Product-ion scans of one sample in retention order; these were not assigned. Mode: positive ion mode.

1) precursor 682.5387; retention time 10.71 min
#Peak m/z	height
100.112	0.04
364.358	0.04
365.358	0.06
381.383	0.14
382.384	0.21
646.629	1.00
664.638	0.35

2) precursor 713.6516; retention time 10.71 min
#Peak m/z	height
276.267	0.12
384.321	0.09
386.340	0.33
403.360	0.08
412.346	0.22
429.382	0.18
677.585	0.11
678.531	0.04
695.637	1.00
710.607	0.08
713.649	0.24

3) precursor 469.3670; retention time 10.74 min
#Peak m/z	height
133.086	0.01
159.081	0.02
176.084	0.03
203.068	0.11
204.080	0.06
205.082	0.03
469.364	1.00

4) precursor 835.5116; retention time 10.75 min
#Peak m/z	height
281.054	0.05
738.529	0.11
738.552	0.22
738.579	0.08
738.608	0.07
750.547	1.00

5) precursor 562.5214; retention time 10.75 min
#Peak m/z	height
83.049	0.04
111.044	0.08
129.054	0.09
155.069	0.19
173.081	0.29
217.105	0.04
227.124	0.12
276.239	0.05
318.290	0.04
345.157	0.17
517.478	0.14
527.478	0.07
545.259	1.00
545.483	0.16
546.267	0.05

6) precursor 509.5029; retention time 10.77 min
#Peak m/z	height
81.072	0.08
107.047	0.12
133.067	0.15
163.069	0.07
230.245	1.00
509.502	0.29

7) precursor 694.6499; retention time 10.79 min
#Peak m/z	height
97.065	0.05
410.419	0.06
413.377	1.00
414.374	0.05
547.464	0.06
641.617	0.07
676.669	0.48
694.656	0.08

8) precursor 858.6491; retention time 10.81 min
#Peak m/z	height
413.360	0.08
413.389	0.25
660.585	0.11
660.615	0.16
678.612	1.00
858.649	0.12

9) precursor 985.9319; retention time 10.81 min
#Peak m/z	height
384.326	0.07
385.329	0.12
386.331	0.04
401.353	0.09
402.356	0.13
403.358	0.05
665.599	0.13
666.599	0.36
667.602	1.00
684.611	0.07
685.612	0.09
949.856	0.10
967.868	0.25

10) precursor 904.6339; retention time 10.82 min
#Peak m/z	height
284.293	0.11
336.136	0.08
353.133	0.20
384.317	0.08
385.315	0.12
385.338	0.12
491.369	0.18
492.388	0.18
578.527	0.45
578.550	1.00
596.555	0.86
596.584	0.05
667.584	0.11
754.597	0.11
772.578	0.14
772.603	0.75

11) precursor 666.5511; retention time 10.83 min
#Peak m/z	height
100.113	0.07
366.372	0.04
367.376	0.04
381.383	0.09
382.386	0.14
383.399	0.11
384.401	0.12
441.215	0.05
497.273	0.08
498.274	0.09
554.331	0.05
610.401	0.09
648.645	1.00

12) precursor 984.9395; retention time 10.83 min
#Peak m/z	height
384.326	0.18
385.330	0.15
401.353	0.22
402.356	0.17
665.596	0.49
666.599	1.00
683.608	0.06
684.611	0.15
948.854	0.17
966.865	0.37

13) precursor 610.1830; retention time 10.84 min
#Peak m/z	height
73.048	0.11
147.065	0.10
221.083	0.29
266.998	0.35
281.050	0.32
326.964	0.07
355.067	1.00
371.097	0.04
400.983	0.18
415.035	0.10
489.045	0.04
610.178	0.48

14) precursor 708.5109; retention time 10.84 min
#Peak m/z	height
439.206	0.13
495.267	0.47
551.330	0.49
607.394	0.58
663.453	1.00
685.436	0.09
708.511	0.61

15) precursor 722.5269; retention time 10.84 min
#Peak m/z	height
60.083	0.05
383.140	0.04
439.205	0.08
495.266	0.40
551.324	0.31
607.391	0.49
663.454	0.85
722.526	1.00

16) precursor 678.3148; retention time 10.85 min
#Peak m/z	height
163.075	0.07
291.235	0.14
537.468	0.06
549.483	0.06
660.595	0.14
661.446	1.00

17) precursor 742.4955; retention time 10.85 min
#Peak m/z	height
80.051	1.00
439.203	0.07
495.265	0.25
551.327	0.26
607.389	0.32
663.451	0.60
742.494	0.56

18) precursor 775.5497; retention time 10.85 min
#Peak m/z	height
80.051	0.21
113.109	0.23
383.137	0.11
439.201	0.24
439.227	0.06
495.266	1.00
551.324	0.37
551.351	0.07
607.376	0.15
663.425	0.11
663.462	0.07
685.425	0.10
687.444	0.04
742.509	0.07
775.554	0.18

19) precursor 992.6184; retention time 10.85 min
#Peak m/z	height
330.169	0.08
551.329	0.07
607.389	0.19
663.452	1.00
680.476	0.12

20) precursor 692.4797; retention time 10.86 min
#Peak m/z	height
184.073	0.04
327.079	0.10
383.141	0.31
439.202	0.67
495.264	1.00
496.269	0.05
551.326	0.46
552.340	0.05
607.391	0.25
663.457	0.23

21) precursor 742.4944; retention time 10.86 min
#Peak m/z	height
80.051	1.00
439.201	0.07
495.265	0.31
551.327	0.32
607.389	0.42
663.449	0.72
742.488	0.63

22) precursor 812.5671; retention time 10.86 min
#Peak m/z	height
80.051	0.24
150.128	0.38
383.133	0.08
383.162	0.05
439.204	0.49
495.226	0.05
495.266	1.00
551.327	0.73
607.378	0.17
607.415	0.16
663.441	0.09

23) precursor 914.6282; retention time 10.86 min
#Peak m/z	height
151.097	0.05
207.161	0.13
235.156	0.23
252.155	0.04
252.182	0.28
495.268	0.05
551.328	0.24
607.401	0.36
663.451	1.00
664.463	0.06

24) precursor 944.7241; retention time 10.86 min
#Peak m/z	height
495.265	0.06
495.284	0.05
551.315	0.13
551.354	0.05
607.395	0.35
663.449	1.00
663.482	0.09

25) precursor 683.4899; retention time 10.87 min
#Peak m/z	height
441.211	0.10
496.263	0.10
497.264	0.30
498.272	0.28
552.331	0.07
553.331	0.18
554.336	0.30
609.395	0.12
610.393	0.46
647.628	0.05
665.584	0.12
665.625	0.04
666.459	1.00

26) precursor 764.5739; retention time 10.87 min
#Peak m/z	height
102.128	1.00
384.324	0.09
495.269	0.11
551.329	0.11
607.394	0.12
663.426	0.05
663.456	0.24
764.568	0.48

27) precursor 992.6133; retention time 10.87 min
#Peak m/z	height
330.172	0.12
551.332	0.08
607.390	0.24
663.454	1.00
680.486	0.10

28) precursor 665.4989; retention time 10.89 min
#Peak m/z	height
327.077	0.13
328.081	0.05
381.383	0.08
383.142	0.21
383.399	0.08
384.145	0.12
385.148	0.09
439.202	0.32
440.206	0.32
441.211	0.26
495.265	0.36
496.269	0.43
497.272	0.96
551.328	0.08
552.331	0.37
553.335	0.85
607.390	0.04
608.387	0.18
609.397	1.00
647.643	0.36
663.451	0.04

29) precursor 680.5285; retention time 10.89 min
#Peak m/z	height
383.141	0.11
439.203	0.26
495.264	0.64
496.268	0.29
551.326	0.81
552.331	0.05
607.389	1.00
608.396	0.07
663.451	0.82
664.462	0.08

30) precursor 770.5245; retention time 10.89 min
#Peak m/z	height
108.082	0.35
327.077	0.12
383.139	0.33
439.203	0.66
495.266	1.00
551.322	0.47
607.396	0.20
663.443	0.05
663.465	0.05
685.427	0.24
685.458	0.07
770.515	0.04

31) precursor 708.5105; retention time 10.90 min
#Peak m/z	height
439.203	0.10
495.265	0.45
551.329	0.47
607.389	0.65
663.451	1.00
664.457	0.04
708.512	0.57

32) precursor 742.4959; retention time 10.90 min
#Peak m/z	height
80.051	1.00
439.204	0.06
495.266	0.23
551.329	0.29
607.390	0.36
663.452	0.67
742.493	0.56

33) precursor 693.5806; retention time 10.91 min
#Peak m/z	height
100.111	0.06
381.375	0.12
381.388	0.07
411.427	0.17
423.364	0.24
495.262	0.05
496.266	0.08
551.301	0.05
608.394	0.06
663.438	0.05
664.449	0.10
675.671	1.00
693.571	0.10

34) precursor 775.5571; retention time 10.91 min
#Peak m/z	height
112.077	0.12
112.112	0.05
113.069	0.10
113.108	0.97
270.127	0.07
355.316	0.17
384.325	0.42
401.346	0.13
401.362	0.04
414.372	1.00
431.404	0.14
551.319	0.16
575.513	0.16
663.429	0.23
687.426	0.06
695.618	0.12
695.663	0.56
707.611	0.39
775.551	0.53

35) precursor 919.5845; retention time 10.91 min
#Peak m/z	height
239.150	0.12
257.111	0.08
257.136	1.00
608.382	0.04
663.454	0.06
664.466	0.08
919.588	0.07

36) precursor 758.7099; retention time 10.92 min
#Peak m/z	height
184.073	0.06
384.323	0.17
395.364	0.05
401.357	0.15
414.378	0.27
431.409	0.08
495.261	0.10
607.389	0.06
695.585	0.05
695.644	0.94
713.631	0.07
713.659	0.22
723.594	1.00
723.693	0.05
724.606	0.04

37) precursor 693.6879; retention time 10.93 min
#Peak m/z	height
100.113	0.06
364.360	0.06
381.384	0.24
394.406	0.07
411.428	0.28
423.360	0.14
675.666	1.00
676.677	0.04
693.678	0.55

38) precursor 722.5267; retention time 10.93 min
#Peak m/z	height
60.084	0.05
439.202	0.07
495.263	0.31
551.328	0.37
607.388	0.46
663.453	0.72
707.580	0.04
707.625	0.04
722.529	1.00

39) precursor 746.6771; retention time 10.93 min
#Peak m/z	height
355.304	0.05
384.327	0.36
401.354	0.29
495.265	0.07
665.597	1.00
666.598	0.05
683.607	0.18
701.617	0.38

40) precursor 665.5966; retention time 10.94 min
#Peak m/z	height
100.113	0.05
364.356	0.06
366.376	0.05
381.383	0.16
383.398	0.20
384.327	0.06
440.204	0.07
441.210	0.05
496.267	0.19
497.272	0.25
552.329	0.09
553.334	0.18
609.392	0.26
647.641	1.00

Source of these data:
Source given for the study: unidentified soil organisms
Acquired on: TripleTOF 5600
Material: soil
Method: positive mode, TripleTOF 5600
Project: Nitrogen deposition soil samples
